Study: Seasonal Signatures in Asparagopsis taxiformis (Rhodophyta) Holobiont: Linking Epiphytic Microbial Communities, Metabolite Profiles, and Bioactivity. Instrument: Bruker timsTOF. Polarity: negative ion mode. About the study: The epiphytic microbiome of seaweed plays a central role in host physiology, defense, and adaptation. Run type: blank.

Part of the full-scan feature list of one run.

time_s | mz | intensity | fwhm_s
21 | 134.9235 | 1.2e3 | 13
33 | 456.8342 | 1.4e3 | 7
34 | 270.9427 | 1.5e3 | 20
34 | 291.8961 | 1.3e3 | 9
39 | 138.9107 | 1.3e3 | 15
39 | 118.9274 | 1.2e3 | 9
41 | 370.8732 | 1.5e3 | 21
44 | 306.8977 | 1.5e3 | 18
44 | 718.3155 | 1.2e3 | 7
48 | 452.8129 | 1.4e3 | 17
54 | 199.1703 | 1.4e3 | 19
55 | 154.9473 | 1.2e3 | 13
57 | 142.9963 | 1.4e3 | 9
57 | 204.9709 | 1.4e3 | 8
60 | 310.8781 | 1.3e3 | 8
61 | 718.3157 | 1.1e3 | 6
64 | 234.9761 | 1.5e3 | 7
83 | 162.9605 | 1.2e3 | 5
86 | 142.9963 | 1.1e3 | 14
93 | 306.8973 | 1.0e3 | 7
117 | 272.8835 | 1.4e3 | 15
118 | 346.8487 | 1.4e3 | 14
130 | 306.8977 | 1.1e3 | 8
133 | 162.9599 | 1.5e3 | 10
137 | 176.8954 | 1.5e3 | 8
145 | 199.1706 | 1.6e3 | 16
150 | 176.8955 | 1.4e3 | 14
164 | 156.9433 | 1.5e3 | 78
165 | 199.1703 | 1.5e3 | 9
169 | 162.9600 | 1.5e3 | 21
171 | 142.9960 | 1.3e3 | 16
173 | 346.8483 | 1.4e3 | 20
190 | 306.8980 | 1.5e3 | 12
191 | 199.1703 | 1.1e3 | 6
204 | 272.8840 | 1.4e3 | 36
220 | 162.9602 | 1.5e3 | 45
233 | 452.8119 | 1.5e3 | 12
237 | 224.9157 | 1.2e3 | 5
239 | 311.8923 | 1.6e3 | 19
240 | 142.9962 | 1.1e3 | 6
244 | 244.8750 | 1.3e3 | 16
250 | 456.8335 | 1.1e3 | 7
262 | 370.8719 | 1.2e3 | 16
262 | 118.9267 | 1.2e3 | 8
263 | 224.9163 | 1.4e3 | 8
264 | 310.9350 | 1.4e3 | 15
270 | 452.8142 | 1.4e3 | 11
272 | 417.8560 | 1.3e3 | 12
273 | 199.1706 | 1.2e3 | 10
276 | 272.8834 | 1.5e3 | 13
280 | 255.2333 | 1.5e3 | 32
282 | 410.8269 | 1.2e3 | 7
288 | 166.9577 | 1.4e3 | 22
290 | 311.8927 | 1.4e3 | 48
291 | 450.8178 | 1.3e3 | 12
298 | 347.8862 | 1.3e3 | 10
312 | 472.9886 | 1.4e3 | 16
313 | 343.0631 | 1.3e3 | 20
314 | 311.8925 | 1.2e3 | 6
316 | 341.0450 | 1.4e3 | 13
317 | 184.9681 | 1.4e3 | 29
321 | 321.0807 | 1.3e3 | 9
322 | 118.9271 | 1.5e3 | 53
335 | 161.1005 | 1.5e3 | 26
339 | 372.8620 | 1.1e3 | 10
341 | 436.8411 | 1.3e3 | 19
342 | 264.9084 | 1.3e3 | 20
342 | 272.8836 | 1.3e3 | 19
342 | 470.8380 | 1.3e3 | 10
344 | 134.9235 | 1.5e3 | 30
345 | 450.8198 | 1.5e3 | 10
346 | 452.8153 | 1.2e3 | 15
347 | 410.8258 | 1.5e3 | 31
349 | 143.9157 | 1.3e3 | 10
350 | 450.8393 | 1.5e3 | 63
352 | 361.8697 | 1.2e3 | 7
353 | 262.9078 | 1.6e3 | 27
353 | 408.8556 | 1.4e3 | 11
353 | 156.9211 | 1.2e3 | 8
355 | 134.9733 | 1.5e3 | 25
358 | 606.7801 | 1.3e3 | 7
360 | 350.8397 | 1.6e3 | 85
360 | 370.8730 | 1.1e3 | 11
361 | 425.8466 | 1.4e3 | 22
362 | 628.7707 | 1.4e3 | 11
362 | 450.8202 | 1.4e3 | 21
362 | 384.8766 | 1.4e3 | 14
364 | 375.8704 | 1.5e3 | 29
365 | 308.1872 | 1.4e3 | 6
365 | 523.8211 | 1.1e3 | 8
366 | 556.8000 | 1.4e3 | 23
367 | 264.9086 | 1.2e3 | 9
368 | 408.8557 | 1.5e3 | 50
368 | 272.8840 | 1.3e3 | 9
378 | 474.8485 | 1.5e3 | 32
379 | 390.8323 | 1.5e3 | 32
382 | 562.7999 | 1.5e3 | 65
382 | 580.8129 | 1.2e3 | 7
383 | 564.7924 | 1.4e3 | 15
384 | 425.8456 | 1.4e3 | 9
385 | 156.9212 | 1.4e3 | 18
387 | 264.9091 | 1.1e3 | 5
389 | 450.8252 | 1.5e3 | 7
396 | 116.9726 | 1.6e3 | 13
398 | 272.8839 | 1.3e3 | 7
408 | 156.9212 | 1.4e3 | 29
408 | 450.8299 | 1.3e3 | 12
410 | 236.1059 | 1.5e3 | 20
410 | 824.7250 | 1.2e3 | 27
412 | 562.8000 | 1.1e3 | 8
416 | 390.8318 | 1.1e3 | 14
418 | 354.8604 | 1.2e3 | 15
422 | 628.7709 | 1.1e3 | 13
429 | 359.2628 | 1.3e3 | 14
438 | 172.8433 | 1.3e3 | 22
440 | 299.2594 | 1.4e3 | 5
441 | 354.8605 | 1.3e3 | 16
442 | 350.8395 | 1.5e3 | 18
443 | 429.2137 | 1.4e3 | 9
447 | 156.9213 | 1.4e3 | 19
451 | 535.2120 | 1.3e3 | 11
452 | 221.0674 | 1.3e3 | 14
452 | 144.9649 | 1.3e3 | 23
469 | 172.8431 | 1.4e3 | 7
471 | 354.8599 | 1.3e3 | 33
475 | 156.9213 | 1.2e3 | 10
476 | 367.1637 | 1.5e3 | 25
478 | 144.9649 | 1.4e3 | 40
483 | 248.8957 | 1.5e3 | 60
490 | 575.2046 | 1.5e3 | 35
491 | 236.1059 | 1.4e3 | 8
493 | 261.0598 | 1.3e3 | 47
495 | 447.2578 | 1.4e3 | 18
517 | 327.2729 | 1.3e3 | 29
526 | 456.2703 | 1.4e3 | 24
537 | 471.2245 | 1.5e3 | 32
540 | 357.3203 | 1.4e3 | 6
540 | 403.2883 | 1.3e3 | 14
549 | 332.2941 | 1.3e3 | 16
549 | 475.2527 | 1.2e3 | 18
551 | 294.1793 | 1.1e3 | 10
554 | 812.5163 | 1.1e3 | 15
556 | 357.3198 | 1.5e3 | 19
565 | 345.2830 | 1.5e3 | 30
569 | 294.1800 | 1.2e3 | 23
570 | 471.2732 | 1.5e3 | 44
572 | 921.4332 | 1.5e3 | 11
574 | 236.1057 | 1.1e3 | 19
584 | 457.2589 | 1.5e3 | 41
589 | 429.2131 | 1.1e3 | 17
591 | 591.3365 | 1.2e3 | 17
593 | 768.5997 | 1.1e3 | 8
595 | 132.9002 | 1.3e3 | 13
597 | 644.5269 | 1.5e3 | 21
597 | 236.1053 | 1.3e3 | 32
604 | 339.2363 | 1.2e3 | 11
608 | 614.3570 | 1.2e3 | 36
610 | 688.4922 | 1.1e3 | 13
619 | 126.9221 | 1.5e3 | 40
621 | 725.4554 | 1.6e3 | 74
621 | 872.5459 | 1.5e3 | 15
623 | 679.2788 | 1.3e3 | 11
625 | 814.6041 | 1.4e3 | 13
629 | 378.2965 | 1.4e3 | 34
631 | 979.6155 | 1.5e3 | 9
631 | 489.3810 | 1.3e3 | 42
631 | 688.3557 | 1.1e3 | 21
636 | 145.0324 | 1.4e3 | 19
638 | 174.0771 | 1.2e3 | 15
640 | 171.1028 | 1.3e3 | 32
642 | 294.1792 | 1.5e3 | 22
642 | 523.3378 | 1.5e3 | 25
642 | 171.1390 | 1.2e3 | 19
644 | 359.2628 | 1.4e3 | 26
644 | 601.3550 | 1.4e3 | 36
646 | 703.0197 | 1.3e3 | 11
646 | 703.0597 | 1.2e3 | 20
648 | 657.3348 | 1.6e3 | 40
648 | 703.1208 | 1.4e3 | 17
648 | 757.5235 | 1.4e3 | 28
648 | 718.4822 | 1.4e3 | 8
648 | 419.3016 | 1.3e3 | 36
648 | 357.2467 | 1.3e3 | 25
648 | 702.4168 | 1.2e3 | 20
650 | 704.8071 | 1.5e3 | 9
650 | 704.9696 | 1.5e3 | 11
650 | 421.2806 | 1.4e3 | 36
650 | 705.0002 | 1.3e3 | 13
650 | 705.7873 | 1.3e3 | 9
650 | 410.2659 | 1.2e3 | 32
651 | 702.8542 | 1.5e3 | 15
651 | 799.6494 | 1.2e3 | 29
653 | 702.9232 | 1.5e3 | 26
653 | 702.8803 | 1.4e3 | 11
653 | 653.3580 | 1.4e3 | 28
653 | 702.9536 | 1.4e3 | 11
653 | 702.9840 | 1.4e3 | 14
653 | 702.4704 | 1.4e3 | 23
653 | 702.4322 | 1.3e3 | 14
655 | 703.3357 | 1.4e3 | 24
659 | 142.9440 | 1.3e3 | 13
660 | 702.3781 | 1.5e3 | 13
660 | 702.8667 | 1.3e3 | 10
662 | 423.4207 | 1.4e3 | 54
662 | 688.7778 | 1.3e3 | 9
662 | 688.9961 | 1.2e3 | 17
663 | 688.7944 | 1.4e3 | 15
664 | 947.7765 | 1.5e3 | 12
664 | 339.2004 | 1.4e3 | 11
664 | 671.3508 | 1.3e3 | 27
664 | 295.2646 | 1.3e3 | 8
664 | 404.3282 | 1.3e3 | 12
664 | 689.1633 | 1.1e3 | 11
665 | 736.5287 | 1.5e3 | 26
665 | 779.5168 | 1.4e3 | 10
667 | 282.2517 | 1.3e3 | 11
667 | 688.8593 | 1.1e3 | 11
668 | 689.2765 | 1.1e3 | 10
669 | 675.5217 | 1.2e3 | 14
671 | 549.4229 | 1.5e3 | 60
672 | 171.1030 | 1.4e3 | 15
673 | 871.4858 | 1.5e3 | 13
673 | 688.3519 | 1.3e3 | 7
674 | 753.5497 | 1.4e3 | 10
674 | 381.3737 | 1.3e3 | 17
674 | 688.4183 | 1.2e3 | 9
685 | 674.2880 | 1.3e3 | 6
690 | 102.9317 | 1.3e3 | 8
696 | 378.8526 | 1.5e3 | 8
698 | 174.9538 | 1.4e3 | 12
698 | 753.5521 | 1.3e3 | 22
699 | 863.5876 | 1.2e3 | 9
700 | 338.7614 | 1.5e3 | 8
700 | 440.8133 | 1.3e3 | 7
702 | 218.8527 | 1.5e3 | 8
706 | 257.8467 | 1.5e3 | 10
707 | 138.8903 | 1.2e3 | 11
710 | 236.8620 | 1.5e3 | 10
711 | 691.2868 | 1.6e3 | 14
713 | 134.9734 | 1.5e3 | 16
715 | 248.8954 | 1.3e3 | 6
717 | 342.8261 | 1.5e3 | 8
719 | 339.0029 | 1.5e3 | 17
719 | 288.8882 | 1.4e3 | 12
719 | 498.8202 | 1.1e3 | 9
720 | 475.1781 | 1.3e3 | 7
721 | 340.8001 | 1.5e3 | 16
722 | 156.8951 | 1.6e3 | 10
722 | 448.7898 | 1.4e3 | 10
726 | 245.8755 | 1.4e3 | 15
727 | 132.9234 | 1.4e3 | 15
727 | 428.8603 | 1.2e3 | 7
732 | 668.7331 | 1.3e3 | 14
732 | 665.7802 | 1.3e3 | 10
733 | 628.7714 | 1.5e3 | 8
733 | 632.7949 | 1.4e3 | 5
733 | 602.7604 | 1.2e3 | 15
735 | 474.8483 | 1.3e3 | 26
737 | 417.8612 | 1.3e3 | 13
739 | 482.8712 | 1.5e3 | 22
739 | 216.8544 | 1.3e3 | 13
740 | 220.9143 | 1.4e3 | 51
741 | 335.8998 | 1.1e3 | 12
744 | 476.8368 | 1.5e3 | 15
744 | 540.8210 | 1.5e3 | 28
747 | 564.7921 | 1.4e3 | 20
749 | 394.8515 | 1.3e3 | 12
752 | 304.9017 | 1.4e3 | 29
757 | 118.9520 | 1.3e3 | 10
775 | 118.9518 | 1.6e3 | 9
783 | 154.9474 | 1.4e3 | 14
784 | 244.9059 | 1.3e3 | 10
787 | 158.9434 | 1.1e3 | 6
794 | 310.8785 | 1.2e3 | 5
796 | 201.0257 | 1.5e3 | 22
804 | 204.9709 | 1.6e3 | 33
806 | 156.9434 | 1.3e3 | 13
806 | 134.9735 | 1.1e3 | 11
808 | 310.9357 | 1.5e3 | 42
812 | 370.8727 | 1.5e3 | 8
815 | 246.9429 | 1.6e3 | 26
815 | 456.8349 | 1.5e3 | 23
818 | 496.7986 | 1.3e3 | 6
823 | 447.0097 | 1.5e3 | 5
829 | 143.9160 | 1.3e3 | 14
832 | 310.9355 | 1.3e3 | 6
832 | 392.8545 | 1.3e3 | 11
834 | 172.8433 | 1.4e3 | 7
836 | 352.2130 | 1.5e3 | 4
837 | 260.8493 | 1.3e3 | 16
840 | 220.9141 | 1.4e3 | 41
862 | 421.1493 | 1.5e3 | 11
863 | 100.9262 | 1.4e3 | 20
864 | 863.5877 | 1.6e3 | 17
864 | 469.2382 | 1.3e3 | 20
865 | 176.8847 | 1.6e3 | 23
866 | 512.3618 | 1.2e3 | 11
867 | 520.3933 | 1.4e3 | 16
867 | 365.2189 | 1.2e3 | 6
867 | 489.2698 | 1.2e3 | 9
868 | 587.3399 | 1.5e3 | 18
874 | 236.9162 | 1.5e3 | 14
875 | 701.3275 | 1.4e3 | 16
879 | 115.9206 | 1.4e3 | 9
885 | 430.2159 | 1.1e3 | 12
887 | 261.0601 | 1.4e3 | 18
890 | 248.8955 | 1.2e3 | 5
